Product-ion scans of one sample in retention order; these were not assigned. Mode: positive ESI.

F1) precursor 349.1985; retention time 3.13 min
strong (>30%): 349.195
medium (5-30%): 127.073 153.091 171.109 174.122 193.113 211.124 241.152 289.176 293.221 294.174 329.103 347.144 347.185 347.228
weak (<5%): 99.039 151.105 190.087

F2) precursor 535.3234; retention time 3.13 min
strong (>30%): 89.053 177.105 227.130 245.149 338.125 390.195 533.274
medium (5-30%): 102.062 124.076 137.054 191.065 263.109 275.125 325.200 337.098 354.175 532.288 532.323

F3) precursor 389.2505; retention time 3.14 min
strong (>30%): 389.251
medium (5-30%): 333.199 347.177 387.230
weak (<5%): 85.060 85.093 177.051 196.120 207.097 267.063 305.164 315.067 319.097 327.103 337.107 357.129 387.157 387.195

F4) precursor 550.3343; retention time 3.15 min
strong (>30%): 337.103
medium (5-30%): 89.055 133.081 233.074 237.099 338.104 535.337 547.289 548.300
weak (<5%): 249.101 289.140 311.182 327.123 337.177 337.209 547.194 547.243 547.323

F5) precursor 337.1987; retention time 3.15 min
strong (>30%): 337.198
medium (5-30%): 335.183
weak (<5%): 247.092

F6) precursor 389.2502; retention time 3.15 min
strong (>30%): 389.249
medium (5-30%): 193.082 387.181
weak (<5%): 95.040 97.064 109.095 183.138 191.072 235.093 251.093 276.136 278.084 299.177 329.038 333.169 339.084 354.234 383.144

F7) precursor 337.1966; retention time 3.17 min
strong (>30%): 337.198
medium (5-30%): 335.180
weak (<5%): 81.064 115.072 139.036 149.014 176.078 189.122 195.058 203.096 225.106 252.103 259.166 287.144 304.140 319.192 335.231 335.677

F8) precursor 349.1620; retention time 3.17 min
strong (>30%): 349.162
medium (5-30%): 143.102 167.102 202.099 225.075 347.151 347.183
weak (<5%): 85.097 124.950 147.025 184.098 189.129 227.082 263.164 279.988 290.056 331.204 332.149

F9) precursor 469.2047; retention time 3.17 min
strong (>30%): 467.259 469.205
medium (5-30%): 99.039 125.092 163.073 173.006 207.101 219.149 261.109 267.155 285.137 337.097 361.176 437.252 449.254 453.266 466.236 466.305

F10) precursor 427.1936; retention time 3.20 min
strong (>30%): 427.192
medium (5-30%): 223.127 251.128 253.109 275.162 289.082 335.220 351.211 367.203 371.179 391.250 425.215 425.245
weak (<5%): 125.090 203.132 265.116 385.170 409.245

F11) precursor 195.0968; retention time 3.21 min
strong (>30%): 195.096
medium (5-30%): 93.063 109.095 134.104 139.070 151.110 154.962 159.112 177.119 177.139 180.073 184.072
weak (<5%): 178.991

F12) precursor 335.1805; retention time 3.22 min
strong (>30%): 335.182
medium (5-30%): 333.172
weak (<5%): 99.107 135.105 149.055 150.057 153.087 166.091 179.072 222.138 223.063 226.102 285.063 318.145 326.172 333.122 333.208 333.247

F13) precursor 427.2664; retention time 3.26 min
strong (>30%): 425.214 425.251 427.268
medium (5-30%): 111.075 135.077 167.106 191.125 225.084 253.106 259.116 285.019 285.125 351.208 380.248 391.710 393.153 395.241 411.259

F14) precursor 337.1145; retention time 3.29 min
strong (>30%): 335.180
medium (5-30%): 335.218
weak (<5%): 125.088 139.070 155.102 163.069 171.104 177.080 196.029 199.048 209.113 224.137 258.109 273.177 278.146 283.214 286.114 326.127

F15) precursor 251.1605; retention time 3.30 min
strong (>30%): 251.160
medium (5-30%): 83.040 109.094 127.038 153.091 157.003 176.051 233.154 249.047
weak (<5%): 95.081 122.103 160.045 163.110 179.081 205.067 232.089 239.095 249.129

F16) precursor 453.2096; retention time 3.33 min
strong (>30%): 451.265 453.211
medium (5-30%): 125.091 209.075 335.183 393.221
weak (<5%): 171.102 213.145 225.112 300.069 306.185 336.183 377.189 395.236 427.195 433.256 435.275 450.257

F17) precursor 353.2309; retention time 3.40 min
strong (>30%): 353.229
medium (5-30%): 351.181 351.214
weak (<5%): 127.070 133.080 155.104 183.098 191.111 195.105 225.136 233.087 235.115 255.177 258.102 284.167 307.188 329.740 338.409

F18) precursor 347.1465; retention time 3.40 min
strong (>30%): 347.145
medium (5-30%): 86.054 123.115 153.087 159.113 177.083 195.134 226.159 231.065 233.115 260.116 277.217 287.095 293.189 295.227 309.203 311.220 345.177

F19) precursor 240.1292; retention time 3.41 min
strong (>30%): 163.072
medium (5-30%): 105.028 117.086 164.075
weak (<5%): 123.039

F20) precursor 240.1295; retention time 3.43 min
strong (>30%): 163.072
medium (5-30%): 105.028 117.086 164.075

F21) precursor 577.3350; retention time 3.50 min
strong (>30%): 261.111 337.103 365.137 577.334
medium (5-30%): 170.083 262.110 267.157 338.108 366.131 519.286 575.250 575.318
weak (<5%): 184.068 337.162 393.219 401.212 463.258 521.347

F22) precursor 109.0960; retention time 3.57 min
strong (>30%): 109.096
medium (5-30%): 86.997
weak (<5%): 79.049

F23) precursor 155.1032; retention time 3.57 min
strong (>30%): 109.095 155.104
medium (5-30%): 95.080 137.091
weak (<5%): 79.050 81.027 95.046 110.101 113.056 127.105 138.092

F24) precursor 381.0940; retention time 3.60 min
strong (>30%): 381.094
medium (5-30%): 123.036 149.054 202.114 233.073 347.212 379.166 379.209
weak (<5%): 127.105 159.119 209.117 223.100 233.123 247.118 307.180 311.047 324.139 335.211

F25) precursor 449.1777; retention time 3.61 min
strong (>30%): 449.178
medium (5-30%): 133.061 241.141 245.137 259.148 411.236 429.245 447.231 447.271
weak (<5%): 159.117 203.126 227.124 275.199 276.194 333.092 334.090 361.223 430.247

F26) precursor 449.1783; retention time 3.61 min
strong (>30%): 449.178
medium (5-30%): 241.141 429.247 447.236 447.279
weak (<5%): 133.060 171.102 179.099 211.149 227.124 228.131 245.137 259.152 333.093 411.244 430.250 431.252 447.200

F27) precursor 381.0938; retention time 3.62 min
strong (>30%): 233.079 379.203 381.093
medium (5-30%): 99.046 111.077 121.060 122.097 123.066 125.091 155.104 167.102 193.120 207.101 240.172 293.231 338.046 362.233 379.250

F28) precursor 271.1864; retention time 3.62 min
strong (>30%): 271.188
medium (5-30%): 255.157
weak (<5%): 142.046 148.117 152.078 153.089 166.122 181.053 182.114 193.064 195.135 199.110 206.156 219.136 224.109 251.083 265.091 267.055

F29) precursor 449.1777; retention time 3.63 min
strong (>30%): 449.176
medium (5-30%): 149.057 447.231
weak (<5%): 149.023 163.034 177.085 193.118 199.060 212.062 229.060 241.143 260.095 263.126 275.124 333.097 351.212 429.248 433.257

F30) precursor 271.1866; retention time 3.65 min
strong (>30%): 271.187
medium (5-30%): 111.047 121.062 137.057 140.105 144.078 155.102 158.149 175.109 191.143 217.204 229.095 235.152 244.155 252.218 262.136
weak (<5%): 135.004 143.104

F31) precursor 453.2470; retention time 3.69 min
strong (>30%): 451.271 453.244
medium (5-30%): 151.070 156.008 163.072 209.114 221.153 249.133 251.045 265.139 290.163 298.162 300.173 377.188 390.266 431.051 437.208 451.150

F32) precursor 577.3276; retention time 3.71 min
strong (>30%): 261.105 337.103 365.131 575.316 577.334
medium (5-30%): 125.092 141.087 227.126 233.113 261.148 262.111 267.150 338.109 338.136 366.145 419.247 459.238 461.252

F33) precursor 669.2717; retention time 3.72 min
strong (>30%): 337.104 353.099 669.274
medium (5-30%): 337.199 338.109 354.103 549.229 609.250 610.260 666.443 667.356
weak (<5%): 169.098 227.146 337.229 355.106 429.186 666.347 667.254

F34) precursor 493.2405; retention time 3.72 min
strong (>30%): 493.239
medium (5-30%): 490.246 491.260 491.292
weak (<5%): 167.074 195.105 232.100 237.105 265.138 278.144 317.124 337.109 349.162 349.248 371.190 407.241 477.325 490.345

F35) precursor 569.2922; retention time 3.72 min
strong (>30%): 566.371 569.294
medium (5-30%): 165.046 209.150 227.125 233.075 267.131 278.135 337.102 353.097 407.272 477.264 533.348 536.334 554.262 566.299 567.313 567.343

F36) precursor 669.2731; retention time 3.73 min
strong (>30%): 337.104 353.099 669.271
medium (5-30%): 227.144 337.205 338.107 354.106 489.209 549.233 550.238 609.256 610.257 667.328
weak (<5%): 287.160 339.107 355.109 666.298 666.347

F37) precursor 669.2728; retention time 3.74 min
strong (>30%): 669.274
medium (5-30%): 337.102 353.097 549.237 609.253 610.261 667.346
weak (<5%): 207.060 274.279 337.236 338.100 355.103 365.146 550.241 592.807 617.355 666.305 666.380

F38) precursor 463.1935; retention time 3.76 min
strong (>30%): 463.195
medium (5-30%): 461.258
weak (<5%): 139.107 143.081 155.108 163.081 187.145 195.065 227.124 233.074 250.150 277.149 347.105 429.285 443.245 460.343 461.160 461.203

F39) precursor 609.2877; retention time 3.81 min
strong (>30%): 607.327 609.288
medium (5-30%): 181.128 227.130 240.093 267.158 293.121 295.154 365.137 467.231 477.227 489.198 513.307 545.247 549.223 606.345 606.402 607.265

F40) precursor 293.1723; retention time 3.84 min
strong (>30%): 293.170
medium (5-30%): 99.073 109.093 123.037 137.055 149.127 158.091 165.096 183.096 193.108 223.128 247.744 250.113 259.183 262.821 275.195 276.213 277.219

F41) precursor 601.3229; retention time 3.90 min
strong (>30%): 227.126 337.106 365.137 397.223 413.215 583.316
medium (5-30%): 228.129 379.204 395.207 414.219 415.229 425.218 565.290 584.311 585.318 598.338 599.314 601.328

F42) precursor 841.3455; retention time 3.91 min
strong (>30%): 841.346
medium (5-30%): 781.325 782.325
weak (<5%): 280.177 339.196 365.200 512.228 542.279 586.286 601.261 661.288 721.291 837.408 838.365 838.440 838.518 839.455 839.506

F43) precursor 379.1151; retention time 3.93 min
strong (>30%): 379.113
medium (5-30%): 149.094 247.131 377.207 377.268
weak (<5%): 121.056 127.063 135.079 138.047 159.119 186.089 213.051 230.100 264.121 297.170 306.176 307.145 341.207

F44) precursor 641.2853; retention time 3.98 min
strong (>30%): 453.181 641.287
medium (5-30%): 227.126 228.136 230.246 251.122 303.125 316.118 324.171 325.193 353.226 361.176 426.230 465.250 471.189 638.386 639.291 639.332

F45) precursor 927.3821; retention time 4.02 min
strong (>30%): 927.386
medium (5-30%): 867.362 868.374
weak (<5%): 215.141 305.189 365.210 437.191 567.254 611.312 627.265 687.308 747.326 748.332 807.339 869.361 888.634 923.513 924.498

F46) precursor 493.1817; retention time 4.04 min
strong (>30%): 491.298 493.182
medium (5-30%): 170.061 178.164 195.117 201.162 211.130 253.024 324.149 341.211 370.219 436.299 477.278 490.260 490.286 490.334 491.224 491.345

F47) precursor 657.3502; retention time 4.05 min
strong (>30%): 227.124 337.100 397.227 415.234 451.251 469.244 621.342 639.345 640.340 654.380 655.356
medium (5-30%): 335.218 339.114 345.167 416.234 470.248 471.249 655.302

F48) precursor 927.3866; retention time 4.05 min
strong (>30%): 927.384
medium (5-30%): 867.361 868.361
weak (<5%): 305.177 323.216 365.204 369.183 507.237 567.256 609.339 611.267 615.290 617.371 807.353 808.360 869.357 923.526 925.437

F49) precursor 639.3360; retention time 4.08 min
strong (>30%): 639.337
medium (5-30%): 277.214 335.212 337.105 337.240 451.230 581.252 636.336 637.347
weak (<5%): 139.035 207.098 307.219 397.215 425.300 437.217 452.234 456.293 637.285

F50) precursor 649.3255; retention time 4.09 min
strong (>30%): 335.220 337.103
medium (5-30%): 336.223 337.236 338.109 649.317
weak (<5%): 333.202 339.115 341.176 353.218 646.411 647.294 647.340 647.406

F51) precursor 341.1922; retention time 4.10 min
strong (>30%): 163.072 341.194
medium (5-30%): 105.029 197.013 259.166 285.126 322.242 323.220 325.203 339.105 339.178 339.248
weak (<5%): 95.105 161.058 253.013 269.128 305.207 331.187

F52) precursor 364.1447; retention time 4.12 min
strong (>30%): 136.919 163.071 195.100 196.145 199.109 202.148 232.223 249.115 252.123 259.139 265.163 323.125 341.140 343.208 345.211 349.238 359.138 362.203

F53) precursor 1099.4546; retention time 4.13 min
strong (>30%): 1099.455
medium (5-30%): 1039.447
weak (<5%): 187.109 193.102 281.148 419.245 443.205 590.277 679.311 718.347 860.374 906.050 914.041 919.395 979.408 1040.440 1072.052 1072.408

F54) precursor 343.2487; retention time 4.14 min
strong (>30%): 163.072 343.245
medium (5-30%): 83.077 105.028 107.033 111.080 125.087 136.918 149.054 150.057 164.071 164.086 283.027 296.291 325.166 325.202 341.128 341.188

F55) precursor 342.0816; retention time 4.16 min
strong (>30%): 105.027 149.056 283.025 342.081
medium (5-30%): 106.032 150.061 163.072 194.970 238.997 265.014 281.030 284.027 285.026 340.111
weak (<5%): 182.971 220.987 323.219 340.251

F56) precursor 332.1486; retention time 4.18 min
strong (>30%): 149.056
medium (5-30%): 105.028 150.059
weak (<5%): 215.019

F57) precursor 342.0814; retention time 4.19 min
strong (>30%): 105.028 149.055 163.073 283.024
medium (5-30%): 106.029 150.060 164.073 182.968 200.982 220.987 239.000 265.013 267.014 284.026 285.019 340.111 340.246 342.084

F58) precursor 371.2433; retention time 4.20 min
strong (>30%): 371.244
medium (5-30%): 125.091 127.108 149.055 189.112 190.108 227.128
weak (<5%): 97.092 101.051 123.113 167.109 171.098 173.127 204.062 285.064 352.942 369.242 369.385

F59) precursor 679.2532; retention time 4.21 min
strong (>30%): 337.104 365.134
medium (5-30%): 338.109 366.140 367.140 677.438
weak (<5%): 149.054 161.130 163.056 191.106 218.089 263.236 339.114 363.116 363.250 365.229 367.245 677.355

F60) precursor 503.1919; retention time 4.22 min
strong (>30%): 149.056
medium (5-30%): 150.059 193.082 293.099 337.127
weak (<5%): 105.028 194.085 271.072 294.099 334.092 338.130 501.279

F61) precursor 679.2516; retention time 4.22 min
strong (>30%): 337.103 365.136 366.141
medium (5-30%): 337.235 338.110 677.433
weak (<5%): 293.154 337.057 339.107 363.114 363.230 364.127 365.189 365.232 365.273 367.144 411.242 676.375

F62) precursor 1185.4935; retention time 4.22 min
strong (>30%): 1185.495
weak (<5%): 361.246 397.897 408.260 547.342 584.307 590.335 697.389 701.350 718.202 759.203 831.869 865.153 1125.483 1126.482 1127.488 1171.100 1182.662

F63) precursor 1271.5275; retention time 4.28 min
strong (>30%): 1271.530
medium (5-30%): 1211.504
weak (<5%): 185.127 466.257 469.272 589.313 596.299 650.339 895.213 946.542 1091.477 1092.472 1151.479 1152.492 1212.503 1213.517 1267.646 1268.613

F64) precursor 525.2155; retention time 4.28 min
strong (>30%): 525.209
medium (5-30%): 305.103 409.128 523.339
weak (<5%): 97.091 141.083 150.065 209.151 217.149 261.107 277.217 279.191 403.181 522.199 522.305 522.341 523.230 523.288

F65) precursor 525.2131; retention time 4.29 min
strong (>30%): 525.207
medium (5-30%): 149.054 251.122 261.106 305.097 523.321
weak (<5%): 111.074 125.059 155.102 175.109 317.207 371.250 403.170 404.159 409.151 418.297 505.340 523.197

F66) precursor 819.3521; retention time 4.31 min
strong (>30%): 819.351
medium (5-30%): 299.178 378.167 477.264 506.315 507.214 555.226 579.279 699.322 759.333 760.333 815.490 816.508 817.435 817.496
weak (<5%): 368.191 815.451 816.423

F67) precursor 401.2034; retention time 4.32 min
strong (>30%): 401.204
medium (5-30%): 311.291 345.146 399.238 399.307
weak (<5%): 134.040 149.129 163.072 175.087 189.944 281.171 300.100 303.216 325.168 326.144 337.143 365.156 374.290

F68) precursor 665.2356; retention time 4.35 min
strong (>30%): 337.103 351.119
medium (5-30%): 338.108 352.122 663.429
weak (<5%): 227.125 278.164 333.208 335.219 337.058 353.130 603.419 630.390 649.276 661.896 662.385 662.429 663.345

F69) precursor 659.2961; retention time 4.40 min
strong (>30%): 345.177
medium (5-30%): 337.104 338.112 346.181 365.138 657.399
weak (<5%): 93.065 155.112 183.134 335.211 347.245 352.229 411.313 423.283 442.286 489.301 656.434 657.305

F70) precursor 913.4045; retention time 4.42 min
strong (>30%): 913.400
medium (5-30%): 137.130 227.126 235.170 239.091 239.171 295.173 296.169 415.217 521.341 623.264 703.390 853.378 909.452 909.481 909.531 910.528 911.582

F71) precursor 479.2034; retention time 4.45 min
strong (>30%): 479.204
medium (5-30%): 477.288
weak (<5%): 110.057 134.101 139.069 157.089 223.132 231.211 261.112 275.202 375.178 424.311 442.903 459.306 461.274 465.299 476.326 477.351

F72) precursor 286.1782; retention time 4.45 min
strong (>30%): 286.180
medium (5-30%): 81.066 95.047 132.975 147.037 147.079 149.125 163.077 182.988 226.229 240.172 241.174 243.122 249.152 267.230 281.151 284.216 284.328

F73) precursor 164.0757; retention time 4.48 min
strong (>30%): 105.027
medium (5-30%): 106.029 164.073
weak (<5%): 105.052

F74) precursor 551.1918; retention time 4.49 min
strong (>30%): 149.056
medium (5-30%): 105.027 150.061 193.083 194.087 341.101 548.378 549.342
weak (<5%): 144.072 163.073 164.075 385.137 549.374

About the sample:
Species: Homo sapiens
Instrument: maXis
Material: skin
Clinical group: healthy
Study: DrugMetabolism
